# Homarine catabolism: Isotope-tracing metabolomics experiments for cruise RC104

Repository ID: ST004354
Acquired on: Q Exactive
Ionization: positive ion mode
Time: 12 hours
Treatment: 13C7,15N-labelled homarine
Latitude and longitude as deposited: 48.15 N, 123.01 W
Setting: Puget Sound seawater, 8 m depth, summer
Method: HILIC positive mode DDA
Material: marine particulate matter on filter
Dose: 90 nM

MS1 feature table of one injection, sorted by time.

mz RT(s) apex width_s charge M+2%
228.105 1419 9.3e3 16 - -
665.859 1419 7.8e3 14 - -
109.101 1419 7.2e3 15 - -
312.016 1420 1.7e4 34 - -
123.066 1420 1.5e4 76 - -
114.105 1420 1.4e4 187 - -
233.122 1420 1.2e4 18 - -
148.112 1420 1.1e4 21 - -
187.126 1420 1.1e4 29 - -
123.112 1420 1.0e4 16 - -
144.043 1420 7.5e3 24 - -
214.936 1420 7.4e3 12 - -
84.045 1420 7.2e3 17 - -
60.064 1422 1.1e4 8 - -
259.020 1422 1.1e4 15 - -
142.004 1423 2.7e4 13 - -
222.057 1423 2.4e4 87 - -
301.952 1423 1.6e4 20 - -
103.026 1423 1.1e4 34 - -
137.056 1423 9.8e3 67 - -
349.913 1423 7.8e3 13 - -
119.995 1423 7.4e3 9 - -
83.086 1423 7.3e3 21 - -
210.058 1424 2.6e4 49 - -
206.934 1424 1.9e4 38 - -
214.902 1424 1.6e4 13 - -
241.155 1424 1.6e4 15 - -
319.114 1424 1.3e4 23 - -
238.035 1424 1.2e4 67 - -
242.996 1424 1.1e4 33 - -
128.082 1424 1.0e4 10 - -
199.972 1424 9.9e3 15 - -
315.004 1424 8.4e3 6 - -
167.107 1424 7.9e3 12 - -
186.036 1425 2.1e4 71 - -
198.055 1425 8.6e3 8 - -
136.000 1425 8.6e3 16 - -
149.060 1425 8.5e3 19 - -
161.041 1427 2.2e4 59 - -
105.045 1427 1.9e4 12 - -
186.961 1427 1.2e4 43 - -
346.950 1427 1.2e4 9 - -
473.901 1427 1.2e4 28 - -
128.019 1427 1.1e4 34 - -
336.122 1427 9.5e3 29 - -
96.024 1427 9.2e3 16 - -
309.954 1427 7.8e3 20 - -
116.989 1427 7.7e3 17 - -
255.962 1427 7.0e3 24 - -
144.031 1428 3.3e4 70 - -
145.934 1428 2.1e4 79 - -
134.963 1428 1.5e4 58 - -
226.053 1428 1.5e4 89 - -
79.018 1428 1.4e4 16 - -
110.060 1428 1.1e4 23 - -
126.066 1428 8.9e3 17 - -
498.950 1428 8.8e3 21 - -
68.050 1428 8.6e3 39 - -
233.123 1429 1.4e4 37 - -
191.957 1429 1.3e4 85 - -
128.118 1429 9.7e3 9 - -
125.986 1429 8.0e3 14 - -
97.008 1429 6.6e3 8 - -
77.039 1431 3.1e4 20 - -
344.955 1431 1.8e4 66 - -
167.043 1431 1.3e4 27 - -
153.033 1431 9.6e3 22 - -
219.971 1431 9.4e3 28 - -
256.976 1431 8.6e3 27 - -
150.976 1432 1.9e4 34 - -
101.038 1432 9.7e3 17 - -
98.990 1432 9.5e3 31 - -
157.031 1432 8.8e3 68 - -
236.074 1433 3.1e4 51 - -
142.004 1433 2.2e4 9 - -
177.026 1433 1.8e4 13 - -
200.034 1433 1.6e4 69 - -
135.102 1433 1.5e4 112 - -
75.094 1433 1.4e4 80 - -
319.115 1433 1.2e4 14 - -
315.999 1433 1.1e4 14 - -
206.102 1433 6.7e3 14 - -
134.999 1435 3.9e4 36 - -
114.956 1435 3.4e4 68 - -
125.071 1435 2.9e4 93 - -
334.089 1435 2.5e4 96 - -
88.089 1435 9.7e3 32 - -
152.036 1435 9.5e3 41 - -
519.888 1435 7.7e3 22 - -
125.107 1435 7.2e3 9 - -
289.000 1436 2.2e4 67 - -
229.950 1436 1.5e4 81 - -
198.009 1437 3.7e4 35 - -
289.984 1437 2.3e4 49 - -
161.050 1437 1.9e4 37 - -
99.988 1437 1.9e4 86 - -
174.993 1437 1.7e4 14 - -
201.021 1437 1.7e4 23 - -
218.003 1437 1.4e4 35 - -
248.050 1437 1.1e4 16 - -
133.097 1437 9.8e3 9 - -
308.990 1437 9.4e3 6 - -
62.025 1437 7.4e3 7 - -
214.902 1439 2.1e4 25 - -
213.281 1439 2.0e4 21 - -
123.394 1439 1.6e4 25 - -
192.954 1439 1.4e4 81 - -
74.033 1439 1.2e4 8 - -
242.000 1439 1.2e4 12 - -
241.154 1439 9.7e3 23 - -
287.951 1439 9.1e3 11 - -
153.009 1440 1.1e4 15 - -
202.005 1440 9.2e3 17 - -
233.120 1440 7.6e3 19 - -
112.076 1441 1.4e4 188 - -
137.050 1441 1.3e4 34 - -
109.101 1441 1.1e4 25 - -
346.950 1441 7.3e3 7 - -
178.023 1442 1.7e4 50 - -
167.013 1442 1.5e4 37 - -
375.116 1442 7.7e3 13 - -
104.908 1444 2.7e4 79 - -
183.078 1444 2.4e4 101 - -
134.012 1444 2.1e4 53 - -
123.055 1444 1.2e4 41 - -
97.040 1444 1.1e4 60 - -
60.064 1444 9.1e3 13 - -
320.109 1445 1.8e4 28 - -
155.106 1445 9.0e3 14 - -
236.074 1446 3.9e4 20 - -
89.080 1446 2.1e4 54 - -
214.971 1446 1.6e4 23 - -
88.023 1446 1.4e4 13 - -
116.989 1446 1.3e4 10 - -
305.961 1446 1.2e4 76 - -
180.997 1446 1.1e4 8 - -
169.122 1446 1.1e4 29 - -
74.976 1446 8.8e3 10 - -
319.115 1446 8.0e3 18 - -
185.058 1446 7.5e3 26 - -
236.953 1448 3.9e4 13 - -
238.988 1448 3.1e4 13 - -
128.118 1448 2.5e4 27 - -
117.981 1448 2.2e4 17 - -
311.966 1448 2.1e4 19 - -
133.967 1448 1.5e4 32 - -
268.977 1448 1.3e4 14 - -
238.951 1448 1.3e4 10 - -
170.925 1448 1.3e4 14 - -
225.207 1448 1.1e4 10 - -
183.034 1448 7.2e3 10 - -
201.001 1448 7.1e3 11 - -
77.039 1449 3.9e4 19 - -
77.009 1449 1.3e4 38 - -
261.154 1449 9.0e3 13 - -
108.081 1449 8.9e3 6 - -
138.103 1449 7.0e3 8 - -
142.996 1450 1.7e4 49 - -
92.542 1450 1.6e4 10 - -
283.954 1450 1.4e4 21 - -
138.969 1450 1.2e4 26 - -
156.945 1450 1.1e4 8 - -
126.020 1450 1.1e4 13 - -
91.055 1450 9.4e3 39 - -
143.107 1450 7.9e3 11 - -
239.964 1451 3.1e4 33 - -
303.959 1451 1.9e4 12 - -
104.090 1451 1.6e4 8 - -
138.066 1451 1.4e4 32 - -
181.994 1451 1.3e4 42 - -
237.954 1451 1.2e4 9 - -
327.944 1451 1.2e4 14 - -
130.061 1451 9.6e3 14 - -
115.050 1451 9.5e3 25 - -
73.077 1451 9.3e3 38 - -
119.995 1451 8.6e3 18 - -
302.925 1453 3.2e4 13 - -
328.904 1453 1.7e4 10 - -
392.287 1453 1.6e4 20 - -
345.916 1453 1.3e4 10 - -
95.086 1453 1.2e4 78 - -
230.084 1453 1.2e4 52 - -
304.922 1453 1.2e4 5 - -
143.154 1453 1.1e4 21 - -
197.972 1453 1.1e4 22 - -
223.021 1453 9.0e3 20 - -
98.991 1454 3.5e4 9 - -
267.976 1454 3.4e4 36 - -
368.896 1454 2.0e4 9 - -
100.087 1454 1.5e4 22 - -
199.996 1454 1.2e4 49 - -
234.133 1454 8.7e3 11 - -
178.963 1455 3.5e4 28 - -
261.143 1455 3.5e4 91 - -
245.935 1455 2.5e4 22 - -
236.897 1455 1.7e4 15 - -
88.024 1455 1.5e4 13 - -
224.987 1455 1.5e4 42 - -
225.984 1455 1.4e4 23 - -
144.077 1455 1.4e4 16 - -
269.974 1455 1.2e4 31 - -
204.942 1455 1.2e4 10 - -
198.962 1455 9.5e3 16 - -
125.082 1455 9.5e3 29 - -
179.997 1457 3.8e4 24 - -
172.958 1457 2.1e4 30 - -
224.950 1457 2.0e4 19 - -
290.922 1457 1.5e4 11 - -
103.552 1457 8.8e3 21 - -
214.032 1458 1.3e4 10 - -
222.917 1458 1.3e4 9 - -
223.096 1458 1.1e4 37 - -
101.022 1458 9.5e3 18 - -
107.071 1459 2.5e4 56 - -
196.973 1459 2.5e4 25 - -
289.958 1459 1.9e4 24 - -
117.051 1459 1.4e4 52 - -
69.045 1459 1.4e4 28 - -
289.925 1459 1.1e4 12 - -
62.049 1459 1.0e4 46 - -
223.953 1460 1.3e4 14 - -
327.918 1460 1.3e4 15 - -
228.105 1460 1.2e4 30 - -
135.076 1460 8.5e3 16 - -
198.007 1461 3.0e4 19 - -
125.071 1461 2.9e4 14 - -
261.946 1461 2.5e4 22 - -
115.087 1461 2.5e4 16 - -
100.051 1461 2.0e4 35 - -
220.990 1461 1.5e4 16 - -
218.955 1463 3.8e4 31 - -
78.956 1463 2.1e4 23 - -
266.942 1463 1.6e4 9 - -
550.824 1463 1.5e4 7 - -
229.072 1463 1.5e4 69 - -
214.147 1463 1.4e4 70 - -
588.806 1463 1.0e4 10 - -
114.066 1464 3.8e4 16 - -
137.082 1464 2.0e4 15 - -
99.991 1464 1.5e4 8 - -
71.030 1465 3.3e4 10 - -
114.968 1465 2.8e4 21 - -
105.066 1465 1.6e4 21 - -
141.996 1466 3.3e4 19 - -
116.082 1466 2.9e4 51 - -
246.932 1466 2.7e4 28 - -
131.081 1466 2.2e4 46 - -
101.035 1466 1.8e4 42 - -
225.207 1466 1.3e4 8 - -
294.912 1467 2.6e4 12 - -
130.097 1467 2.4e4 15 - -
304.902 1467 2.3e4 11 - -
142.014 1467 2.2e4 16 - -
109.076 1467 1.9e4 33 - -
167.010 1467 1.9e4 16 - -
155.994 1467 1.7e4 12 - -
177.055 1467 1.4e4 7 - -
122.071 1468 3.5e4 44 - -
94.544 1468 3.3e4 13 - -
391.865 1468 2.5e4 13 - -
205.935 1468 2.4e4 16 - -
61.042 1468 1.7e4 17 - -
220.953 1468 1.7e4 19 - -
142.005 1468 1.6e4 16 - -
136.022 1469 3.4e4 15 - -
312.883 1469 3.3e4 18 - -
110.072 1469 3.2e4 39 - -
164.034 1469 3.1e4 20 - -
165.030 1469 2.9e4 25 - -
304.248 1469 2.3e4 26 - -
194.940 1469 2.1e4 22 - -
164.136 1469 1.9e4 43 - -
92.037 1469 1.7e4 33 - -
234.077 1470 3.0e4 12 - -
300.904 1470 2.6e4 26 - -
162.999 1470 2.5e4 18 - -
141.018 1470 2.3e4 12 - -
206.914 1470 2.2e4 13 - -
189.976 1470 2.1e4 12 - -
96.045 1470 1.5e4 23 - -
164.962 1471 3.1e4 14 - -
128.936 1471 3.0e4 7 - -
180.989 1471 1.9e4 18 - -
458.827 1472 3.0e4 10 - -
163.996 1472 2.8e4 19 - -
116.071 1472 2.1e4 24 - -
80.948 1472 1.9e4 10 - -
486.852 1473 3.8e4 8 - -
184.920 1473 2.8e4 10 - -
142.004 1474 3.6e4 25 - -
124.097 1474 2.9e4 35 - -
81.521 1474 2.7e4 18 - -
92.043 1474 2.6e4 15 - -
458.865 1475 3.3e4 8 - -
246.911 1475 3.1e4 19 - -
170.027 1475 2.4e4 65 - -
129.057 1476 3.3e4 8 - -
92.542 1476 2.4e4 9 - -
710.812 1476 2.2e4 6 - -
232.113 1477 2.6e4 19 - -
131.118 1478 2.8e4 50 - -
348.878 1479 3.5e4 5 - -
128.974 1479 3.4e4 13 - -
488.830 1479 3.2e4 13 - -
209.942 1480 3.2e4 4 - -
213.282 1480 2.9e4 10 - -
499.828 1480 2.7e4 9 - -
228.941 1481 3.5e4 23 - -
89.071 1482 3.6e4 25 - -
603.815 1482 2.7e4 4 - -
61.042 1483 3.4e4 8 - -
333.901 1483 3.2e4 8 - -
656.833 1483 3.1e4 6 - -
637.781 1484 3.0e4 18 - -
128.913 1485 3.5e4 5 - -
615.799 1486 3.5e4 7 - -
713.821 1487 3.7e4 7 - -
62.853 1487 3.3e4 10 - -
93.022 1487 2.9e4 5 - -
83.015 1490 3.5e4 5 - -
84.964 1490 3.3e4 6 - -
273.735 1493 3.7e4 6 - -
